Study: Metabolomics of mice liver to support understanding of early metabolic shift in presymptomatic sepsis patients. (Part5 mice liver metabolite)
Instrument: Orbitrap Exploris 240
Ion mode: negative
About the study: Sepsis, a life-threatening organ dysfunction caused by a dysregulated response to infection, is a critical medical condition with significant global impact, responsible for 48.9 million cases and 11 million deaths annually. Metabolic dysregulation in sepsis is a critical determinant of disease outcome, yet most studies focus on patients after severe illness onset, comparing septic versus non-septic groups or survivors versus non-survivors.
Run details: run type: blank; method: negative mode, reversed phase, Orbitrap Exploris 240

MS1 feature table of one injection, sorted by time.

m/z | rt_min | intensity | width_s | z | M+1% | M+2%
403.849 | 9.39 | 3.2e4 | 10 | - | - | -
348.839 | 9.39 | 3.2e4 | 5 | - | - | -
218.868 | 9.39 | 2.9e4 | 4 | - | - | -
219.951 | 9.40 | 8.5e4 | 14 | - | - | -
390.872 | 9.40 | 4.0e4 | 13 | - | - | -
617.768 | 9.40 | 2.9e4 | 9 | - | - | -
790.694 | 9.40 | 2.8e4 | 5 | - | - | -
126.905 | 9.40 | 2.7e4 | 4 | - | - | -
306.908 | 9.40 | 2.7e4 | 5 | - | - | -
223.901 | 9.41 | 1.1e5 | 19 | - | - | -
361.166 | 9.41 | 7.8e4 | 4 | - | - | -
378.157 | 9.41 | 5.9e4 | 4 | - | - | -
285.853 | 9.41 | 3.6e4 | 8 | - | - | -
225.890 | 9.41 | 3.3e4 | 3 | - | - | -
159.008 | 9.41 | 3.2e4 | 9 | - | - | -
450.842 | 9.41 | 2.8e4 | 5 | - | - | -
203.074 | 9.42 | 3.7e4 | 25 | - | - | -
451.808 | 9.42 | 3.3e4 | 9 | - | - | -
335.881 | 9.42 | 2.9e4 | 5 | - | - | -
336.846 | 9.42 | 2.9e4 | 14 | - | - | -
492.794 | 9.42 | 2.5e4 | 6 | - | - | -
410.162 | 9.43 | 1.2e5 | 7 | - | - | -
482.166 | 9.43 | 1.2e5 | 8 | - | - | -
539.103 | 9.43 | 1.0e5 | 7 | - | - | -
206.855 | 9.43 | 6.4e4 | 75 | - | - | -
494.192 | 9.43 | 3.7e4 | 8 | - | - | -
132.923 | 9.43 | 3.4e4 | 6 | - | - | -
214.880 | 9.43 | 2.9e4 | 10 | - | - | -
75.009 | 9.43 | 2.8e4 | 9 | - | - | -
131.944 | 9.43 | 2.7e4 | 14 | - | - | -
173.876 | 9.43 | 2.6e4 | 5 | - | - | -
484.163 | 9.44 | 8.0e4 | 9 | - | - | -
529.146 | 9.44 | 7.3e4 | 4 | - | - | -
492.195 | 9.44 | 7.2e4 | 13 | - | - | -
607.090 | 9.44 | 7.2e4 | 7 | - | - | -
174.926 | 9.44 | 5.0e4 | 37 | - | - | -
83.931 | 9.44 | 4.8e4 | 9 | - | - | -
271.874 | 9.44 | 4.4e4 | 21 | - | - | -
505.173 | 9.44 | 4.4e4 | 6 | - | - | -
86.947 | 9.44 | 4.3e4 | 6 | - | - | -
162.933 | 9.44 | 3.9e4 | 5 | - | - | -
124.891 | 9.44 | 3.9e4 | 37 | - | - | -
174.952 | 9.44 | 3.9e4 | 49 | - | - | -
114.949 | 9.44 | 3.8e4 | 12 | - | - | -
176.949 | 9.44 | 3.5e4 | 31 | - | - | -
251.915 | 9.44 | 3.4e4 | 5 | - | - | -
89.941 | 9.44 | 3.2e4 | 11 | - | - | -
165.894 | 9.44 | 3.2e4 | 12 | - | - | -
357.922 | 9.44 | 3.0e4 | 11 | - | - | -
209.929 | 9.44 | 2.8e4 | 9 | - | - | -
471.115 | 9.46 | 1.1e5 | 9 | - | - | -
675.078 | 9.46 | 6.2e4 | 9 | - | - | -
502.224 | 9.46 | 4.6e4 | 8 | - | - | -
224.909 | 9.46 | 4.2e4 | 59 | - | - | -
256.868 | 9.46 | 4.2e4 | 116 | - | - | -
496.790 | 9.46 | 4.1e4 | 24 | - | - | -
186.934 | 9.46 | 4.0e4 | 18 | - | - | -
502.134 | 9.46 | 3.8e4 | 4 | - | - | -
215.862 | 9.46 | 3.2e4 | 8 | - | - | -
794.085 | 9.46 | 3.1e4 | 7 | - | - | -
156.895 | 9.46 | 3.1e4 | 17 | - | - | -
657.717 | 9.46 | 3.0e4 | 7 | - | - | -
289.895 | 9.47 | 4.8e4 | 47 | - | - | -
666.060 | 9.47 | 4.7e4 | 14 | - | - | -
473.116 | 9.47 | 4.4e4 | 4 | - | - | -
204.897 | 9.47 | 3.3e4 | 10 | - | - | -
147.935 | 9.47 | 2.9e4 | 5 | - | - | -
488.779 | 9.47 | 2.8e4 | 8 | - | - | -
147.942 | 9.48 | 4.4e4 | 43 | - | - | -
141.936 | 9.48 | 4.4e4 | 28 | - | - | -
483.792 | 9.48 | 4.0e4 | 7 | - | - | -
130.984 | 9.48 | 3.5e4 | 6 | - | - | -
299.825 | 9.48 | 3.3e4 | 13 | - | - | -
190.923 | 9.48 | 3.3e4 | 9 | - | - | -
199.894 | 9.48 | 3.2e4 | 13 | - | - | -
339.807 | 9.49 | 5.4e4 | 53 | - | - | -
498.785 | 9.49 | 4.9e4 | 131 | - | - | -
325.907 | 9.49 | 4.1e4 | 78 | - | - | -
182.902 | 9.49 | 3.4e4 | 20 | - | - | -
344.864 | 9.49 | 3.2e4 | 34 | - | - | -
343.893 | 9.49 | 2.9e4 | 15 | - | - | -
398.072 | 9.49 | 2.3e4 | 6 | - | - | -
302.874 | 9.50 | 5.2e4 | 13 | - | - | -
384.935 | 9.50 | 5.0e4 | 55 | - | - | -
297.925 | 9.50 | 4.6e4 | 16 | - | - | -
147.939 | 9.50 | 4.6e4 | 45 | - | - | -
238.858 | 9.50 | 4.4e4 | 15 | - | - | -
604.792 | 9.50 | 4.2e4 | 43 | - | - | -
576.862 | 9.50 | 4.0e4 | 104 | - | - | -
256.921 | 9.50 | 3.7e4 | 5 | - | - | -
793.691 | 9.50 | 3.5e4 | 15 | - | - | -
261.881 | 9.50 | 2.9e4 | 6 | - | - | -
102.934 | 9.51 | 8.0e4 | 11 | - | - | -
171.947 | 9.51 | 3.9e4 | 11 | - | - | -
189.940 | 9.51 | 3.7e4 | 7 | - | - | -
541.824 | 9.51 | 3.7e4 | 9 | - | - | -
128.871 | 9.51 | 3.2e4 | 5 | - | - | -
105.017 | 9.51 | 2.4e4 | 4 | - | - | -
141.868 | 9.52 | 3.5e4 | 4 | - | - | -
218.952 | 9.52 | 2.7e4 | 7 | - | - | -
